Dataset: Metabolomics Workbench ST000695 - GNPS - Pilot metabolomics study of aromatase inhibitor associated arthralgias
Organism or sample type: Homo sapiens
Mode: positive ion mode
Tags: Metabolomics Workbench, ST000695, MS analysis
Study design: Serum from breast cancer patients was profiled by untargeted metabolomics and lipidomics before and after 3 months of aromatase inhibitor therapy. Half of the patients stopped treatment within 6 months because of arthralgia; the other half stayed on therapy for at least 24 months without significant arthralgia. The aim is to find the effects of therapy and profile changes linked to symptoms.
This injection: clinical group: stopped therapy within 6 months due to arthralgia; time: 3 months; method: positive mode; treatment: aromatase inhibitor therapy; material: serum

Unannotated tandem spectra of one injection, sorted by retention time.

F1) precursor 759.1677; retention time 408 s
185.0768 12
184.0740 100
125.0001 3

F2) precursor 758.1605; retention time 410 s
185.0769 3
184.0738 100
125.0012 2

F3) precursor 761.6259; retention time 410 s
759.1443 17
578.5229 2
497.3445 4
496.3371 3
185.0763 41
184.9623 5
184.0736 100
125.0004 9
86.0979 4

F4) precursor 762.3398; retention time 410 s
760.1411 6
186.0779 15
185.0768 42
184.0734 100
125.0003 3

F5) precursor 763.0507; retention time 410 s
760.1379 2
186.0781 12
185.0770 29
184.0740 100
125.0000 4

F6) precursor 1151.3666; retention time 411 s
1151.3638 38
834.5978 3
783.5730 14
782.5685 84
762.6014 6
761.5838 23
760.5842 100
748.5898 3
746.5880 4
745.5961 4
744.5859 4
723.4892 7
599.4993 3
184.0732 9

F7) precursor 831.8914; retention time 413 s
812.6031 15
811.6011 100
810.5986 95
786.6047 4
773.5930 9
649.5145 2
185.0767 5
184.0734 56

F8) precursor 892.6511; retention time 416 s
892.6447 19
834.6001 100
810.6003 7
184.0728 10

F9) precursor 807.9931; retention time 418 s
788.6048 28
787.6028 100
786.5991 81
185.0762 5
184.0735 45

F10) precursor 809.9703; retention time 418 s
807.9958 4
786.5980 4
750.5121 3
626.5185 2
184.0731 100
125.0001 3

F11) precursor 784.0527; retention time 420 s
763.5960 3
762.5922 4
761.5912 3
760.5809 2
185.0761 5
184.0738 100
125.0007 3

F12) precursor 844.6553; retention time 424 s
844.6527 15
786.5997 100
184.0738 11

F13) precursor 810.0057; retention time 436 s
807.6354 10
806.9915 2
788.5910 2
786.6002 3
785.6481 8
784.5887 7
781.6155 3
750.5865 4
750.5547 7
750.5150 8
748.5613 4
626.5161 6
604.5392 3
184.0738 100

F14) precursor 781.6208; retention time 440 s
781.6136 100
722.5436 16
722.4713 1
708.4420 1
640.5697 7
639.5648 1
638.5703 1
598.5551 10
579.5338 4
558.5552 1
184.0719 3

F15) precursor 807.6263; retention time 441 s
807.6320 100
805.0172 1
762.6003 1
748.5596 21
624.5695 12
579.5344 1
185.0777 1
184.0733 4

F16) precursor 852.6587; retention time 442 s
794.6049 100
793.4944 2
792.5162 5
184.0739 17

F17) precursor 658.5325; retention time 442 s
658.5399 100
641.5182 57
623.5032 76
593.3788 5
361.2729 8
359.2539 10
339.2885 52
337.2775 34
311.2556 5
287.2359 9
285.2196 9
267.2151 6
257.2249 3
201.1631 4

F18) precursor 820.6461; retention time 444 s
762.6010 100
184.0735 37

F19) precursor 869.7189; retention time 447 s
869.7211 12
811.6681 100
811.5945 4
184.0735 17

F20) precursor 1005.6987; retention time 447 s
1005.6979 20
811.6676 100
184.0736 12

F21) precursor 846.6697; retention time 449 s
846.6640 18
788.6151 100
184.0742 11

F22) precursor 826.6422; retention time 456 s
814.6309 3
808.6769 4
768.5913 22
767.5641 3
767.4968 33
643.5687 3
605.5404 3
185.0753 10
184.0731 100
162.9541 3

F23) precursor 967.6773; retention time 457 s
967.6827 21
773.6516 100
184.0738 13

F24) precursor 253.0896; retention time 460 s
253.0874 11
195.0361 100
152.9893 2
134.9780 5
116.9684 60
59.0631 36

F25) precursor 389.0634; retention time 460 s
389.0652 7
371.0536 20
195.0362 100
152.9907 2
134.9775 3
116.9686 24

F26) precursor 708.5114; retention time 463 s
708.5107 100
667.2414 13
663.4503 75
607.3890 35
551.3292 24
495.2640 21
439.2002 4

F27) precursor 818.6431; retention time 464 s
789.1025 2
760.5784 100
759.5613 4
759.5182 4
624.6168 4
184.0737 17

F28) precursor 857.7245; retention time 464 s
857.7142 12
799.6670 100
195.0363 16
184.0737 14

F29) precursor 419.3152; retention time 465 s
419.3116 100
410.3090 39
404.3073 2
314.9840 7
293.1673 4
275.1635 5
262.2482 2
240.0262 7
222.0212 2
167.0272 4
162.9473 12
149.0229 13
71.0869 11
57.0709 3

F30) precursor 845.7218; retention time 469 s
845.7198 14
787.6692 100
184.0741 18

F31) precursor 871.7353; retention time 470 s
871.7383 12
813.6856 100
184.0741 16

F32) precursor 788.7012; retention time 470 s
786.1359 5
770.6604 9
185.0765 25
184.0735 100
125.0001 3

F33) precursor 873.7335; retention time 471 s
873.7402 12
815.6905 100
814.6851 11
185.0763 3
184.0733 14

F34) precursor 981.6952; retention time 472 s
981.6968 20
787.6697 100
184.0740 13

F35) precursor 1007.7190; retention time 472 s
1007.7089 21
813.6849 100
184.0732 12

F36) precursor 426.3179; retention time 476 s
426.3206 100
417.3158 20
409.2818 15
396.7780 4
264.2658 7
262.2562 4
222.0276 4
217.1483 3
162.9453 8
159.0999 2
136.9313 3
104.1088 3
101.0600 8
79.0577 2

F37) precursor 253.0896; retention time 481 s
253.0912 10
195.0369 100
152.9910 2
134.9793 5
116.9689 58
88.9377 2
59.0632 37

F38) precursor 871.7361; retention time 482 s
871.7380 13
813.6857 100
184.0740 15

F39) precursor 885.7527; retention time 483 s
827.6956 100
825.6688 4
184.0740 10

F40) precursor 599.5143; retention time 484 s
599.5074 100
582.5457 2
564.5396 1
564.5161 6
564.4949 2
554.5511 3
371.2431 1
340.2926 2
298.2779 1
253.0932 1
217.0081 1
195.0354 5
59.0631 24

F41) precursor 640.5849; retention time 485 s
640.5810 77
623.5493 11
605.5413 100
604.5361 5
603.5357 3
577.5742 3
341.2970 43
340.2940 60
339.2888 32

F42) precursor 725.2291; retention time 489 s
725.2321 100
667.2319 9
643.5345 7
621.0679 8
621.0382 23
621.0199 7
603.0425 6
603.0198 8
578.5205 1
542.4993 6
427.0060 7
425.3348 1
342.9219 2
59.0631 13

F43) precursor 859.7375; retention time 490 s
859.7353 13
801.6829 100
184.0735 16

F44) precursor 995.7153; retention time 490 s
995.7123 21
801.6825 100
184.0736 12

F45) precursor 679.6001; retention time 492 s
679.5983 100
603.5969 1
59.0625 30

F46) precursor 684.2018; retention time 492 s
684.2059 100
667.4468 1
651.1400 1
429.0873 26
400.9852 2
359.0258 3
355.0689 10
341.0158 18
299.0671 1
281.0532 6
267.0059 1
221.0852 6
207.0329 2
149.0437 1

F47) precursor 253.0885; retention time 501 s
195.0372 100
152.9877 3
134.9795 6
116.9684 62
88.9379 3
59.0635 38

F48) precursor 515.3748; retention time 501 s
498.4471 15
457.1074 16
455.0277 16
454.9744 100
411.0285 10
394.9244 5
377.3812 5
352.8721 18
239.0020 6
237.0798 4
195.0358 28
59.0627 68

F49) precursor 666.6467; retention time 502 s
666.6455 100
649.5472 4
649.3318 2
648.6263 26
631.5628 18
630.6160 3
630.6019 2
618.6133 2
590.5941 2
369.3446 8
337.2741 3
311.2954 6
282.2787 2
59.0636 5

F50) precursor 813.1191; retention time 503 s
795.6905 17
794.6862 100
650.6552 3
633.6401 8
632.6328 51
616.6344 3
614.6240 14
602.6204 2
282.2784 4
264.2684 37
252.2688 3
184.0732 11

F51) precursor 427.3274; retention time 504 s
427.3313 100
418.3206 31
410.3007 4
410.2792 5
324.3310 3
264.2675 8
262.9768 4
240.0268 5
232.9919 13
222.0183 8
195.0337 3
162.9483 8
118.9192 3
101.0568 4

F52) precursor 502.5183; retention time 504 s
485.4875 53
405.3500 7
353.2500 18
303.3058 17
303.2830 17
289.2697 27
222.1616 19
207.1449 14
121.0633 28
107.0698 100
89.0620 63

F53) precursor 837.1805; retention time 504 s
837.1765 6
834.6766 4
778.6116 100
654.6177 46

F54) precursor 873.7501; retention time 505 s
873.7557 15
815.7009 100
184.0737 14

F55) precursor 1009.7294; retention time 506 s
1009.7312 23
815.7020 100
184.0738 13

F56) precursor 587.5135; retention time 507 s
587.5187 100
570.3964 3
552.5377 2
552.4986 10
535.8167 2
531.3438 5
475.3156 2
393.3102 7
369.3595 2
353.2419 3
217.0224 3
195.0370 13
133.0847 4
59.0635 28

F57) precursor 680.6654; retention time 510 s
680.6675 100
678.4765 1
663.4548 15
662.6417 3
622.6128 1
607.3923 5
604.6055 4
551.3296 3
495.2668 3
439.2000 1
381.3001 1
264.2685 1
59.0630 15

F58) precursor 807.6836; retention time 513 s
805.0970 15
772.6044 13
772.4504 19
748.5612 47
748.4965 21
747.6014 26
747.5340 12
670.6107 12
624.5629 19
624.5048 13
253.0837 11
185.0793 10
184.0731 100
59.0631 28

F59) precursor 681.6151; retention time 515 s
681.6202 78
664.4719 57
664.4454 42
663.6516 14
623.6200 12
618.6048 14
608.4033 44
605.6036 27
552.3218 28
551.3268 14
496.2690 32
384.3271 13
381.2989 15
59.0625 100

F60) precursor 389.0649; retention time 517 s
389.0646 7
371.0556 21
195.0364 100
152.9889 2
134.9783 3
116.9684 25

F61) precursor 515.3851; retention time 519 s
515.3820 100
498.4744 1
498.4571 4
455.0564 5
454.9756 10
321.2186 2
321.1313 3
298.2423 4
237.0836 3
217.0185 1
195.0345 4
116.9696 1
59.0639 13

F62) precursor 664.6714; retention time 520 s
664.6702 100
647.6613 11
647.5408 14
646.6396 88
629.5710 7
629.5454 16
628.6390 4
628.6135 6
608.3968 4
552.3395 6
280.2923 8
279.2874 20
278.2859 14
59.0629 11

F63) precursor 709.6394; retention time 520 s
709.6333 100
692.4805 12
668.3403 41
668.2529 16
668.2294 9
664.6802 5
664.4728 9
664.4428 11
651.6507 11
646.6328 22
618.5991 5
608.3760 9
253.0831 9
59.0630 47

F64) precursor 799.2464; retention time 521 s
799.2446 53
797.1844 2
782.5502 3
760.5723 2
740.4689 2
605.0795 26
587.0822 3
587.0525 10
411.0474 100
217.0180 49
184.0731 10
59.0639 4

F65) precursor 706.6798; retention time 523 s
706.6813 100
689.5652 10
671.5652 24
630.6115 2
601.5197 5
573.5005 2
409.3267 4
407.3214 5
385.3437 16
339.2915 9
333.2795 12
311.2586 3
184.0755 4
59.0630 11

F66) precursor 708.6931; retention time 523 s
708.6971 100
691.5721 3
691.4951 6
673.5562 5
667.3368 27
667.2309 9
663.6371 3
663.4692 5
663.4384 4
650.6424 4
645.6425 3
607.3851 5
603.5255 3
59.0625 13

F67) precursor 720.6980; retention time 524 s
720.7004 100
718.3695 1
703.4738 1
702.6729 1
662.6769 1
644.6349 5
582.7236 1
579.5367 19
369.3485 1
264.2589 1
253.2445 1
184.0716 2
59.0627 8

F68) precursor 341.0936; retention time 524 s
341.0941 100
324.2301 6
280.9584 10
280.9219 5
265.0708 6
259.0660 18
228.0883 4
220.9618 2
217.0156 3
167.0791 2
165.0701 8
153.0698 2
152.0588 4
99.0079 3

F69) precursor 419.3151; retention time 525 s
419.3118 100
384.3103 5
359.0049 11
314.9795 30
275.1663 16
275.1517 6
225.0166 5
195.0349 10
167.0399 6
149.0239 70
127.1489 10
116.9667 8
71.0888 8
59.0623 9

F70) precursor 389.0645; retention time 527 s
389.0665 8
371.0555 20
195.0362 100
134.9784 4
116.9680 27

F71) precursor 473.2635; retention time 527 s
473.2608 92
279.0920 54
237.0831 53
195.0369 100
134.9758 7
116.9675 21
59.0639 21

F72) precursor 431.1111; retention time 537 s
431.1176 9
237.0828 100
195.0365 56
116.9689 15

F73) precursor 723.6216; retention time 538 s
723.6247 95
706.5041 100
705.6124 4
688.4940 13
688.4578 4
664.4817 9
632.6312 12
580.3439 8
335.2145 5
59.0640 12

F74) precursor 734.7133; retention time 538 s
734.7122 100
699.3879 2
674.4818 3
658.6409 4
627.2780 3
609.2814 2
547.4656 2
519.4662 2
491.4080 3
463.3949 3
463.3751 2
437.3635 4
184.0731 18
59.0630 7

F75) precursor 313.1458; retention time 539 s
313.1494 100
296.1839 15
253.0346 7
205.0891 28
149.0246 90
91.0564 54
59.0691 5
59.0609 3

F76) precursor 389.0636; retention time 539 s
389.0661 7
371.0558 21
195.0361 100
134.9784 4
116.9683 28

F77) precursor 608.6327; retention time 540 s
608.6320 100
591.5819 8
590.6573 4
590.6194 37
401.1936 1
340.3570 7
337.3518 1
324.3462 2
286.3107 7
268.3008 30

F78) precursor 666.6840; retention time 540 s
666.6834 100
649.5456 19
649.4299 4
649.2926 12
648.6964 4
648.6477 43
630.6588 13
630.6158 6
608.6365 10
369.3550 23
311.2981 5
311.2900 4
195.0293 7
59.0631 14

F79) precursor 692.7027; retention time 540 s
692.6979 100
675.6127 10
674.6932 5
674.6447 24
674.5587 3
657.5810 25
657.4081 5
393.3231 4
368.3838 5
339.3006 4
339.2831 5
307.2592 10
195.0352 4
59.0626 12

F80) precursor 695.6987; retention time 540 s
695.6981 9
678.6133 2
660.5955 3
650.6439 40
632.6314 100
614.6276 11
602.6326 3
580.5412 21
282.2799 6
264.2685 29

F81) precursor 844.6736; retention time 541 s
844.6724 100
786.6006 15
632.6456 1
632.6233 1
195.0356 52
184.0730 7
116.9678 3

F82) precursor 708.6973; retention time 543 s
708.6971 100
691.5856 2
673.6024 2
663.4485 3
650.6376 1
632.6327 4
603.5328 3
549.4855 6
435.3463 3
411.3458 2
409.3324 5
407.3152 1
264.2686 1
59.0624 11

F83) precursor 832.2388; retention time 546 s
832.2399 100
829.5917 2
773.5084 4
709.3839 3
649.5210 3
600.5015 2
503.1071 4
429.0865 4
415.0345 5
355.0703 23
341.0172 3
281.0547 6
221.0844 5
184.0752 4

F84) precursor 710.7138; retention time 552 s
710.7095 100
669.2349 6
665.6650 13
647.6509 34
549.4860 20
521.4554 34
493.4248 30
467.4072 11
465.3927 23
439.3773 17
437.3628 15
411.3464 28
264.2686 5
59.0628 12

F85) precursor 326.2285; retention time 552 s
309.2296 100
308.2118 19
291.1569 5
265.9900 6
251.2040 14
233.1936 17
215.1781 5
208.1669 7
147.1212 4
135.1185 4
117.0906 11
67.0582 5
59.0564 6
59.0492 6

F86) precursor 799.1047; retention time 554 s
799.1116 19
780.7191 12
605.0767 26
587.0618 4
411.0459 100
262.2539 2
217.0182 49

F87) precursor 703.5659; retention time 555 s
703.5713 100
686.5582 6
685.5604 7
640.6257 53
615.4690 5
360.3516 19
300.2977 3
184.0737 24

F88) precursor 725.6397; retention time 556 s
725.6346 100
542.5057 3
542.4895 4
481.4386 2
426.3656 1
369.3431 2
258.2217 1
195.0481 1
195.0363 5
95.0864 1
60.0676 1
59.0626 13

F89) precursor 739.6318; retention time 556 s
739.6304 100
722.6039 2
722.4670 4
704.5757 2
704.5270 4
704.4796 4
681.6255 17
680.6689 2
680.6352 7
680.6136 17
524.4647 3
522.4466 3
441.3783 2
59.0638 3

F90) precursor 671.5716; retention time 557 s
671.5739 85
636.5984 20
369.3509 100
367.3380 10
303.2275 3
287.2766 3
273.2610 2
259.2388 3
257.2278 2
243.2183 3
233.2363 3
189.1660 2
161.1324 5
147.1209 4

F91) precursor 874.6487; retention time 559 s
874.6467 90
680.6184 100
217.0179 44
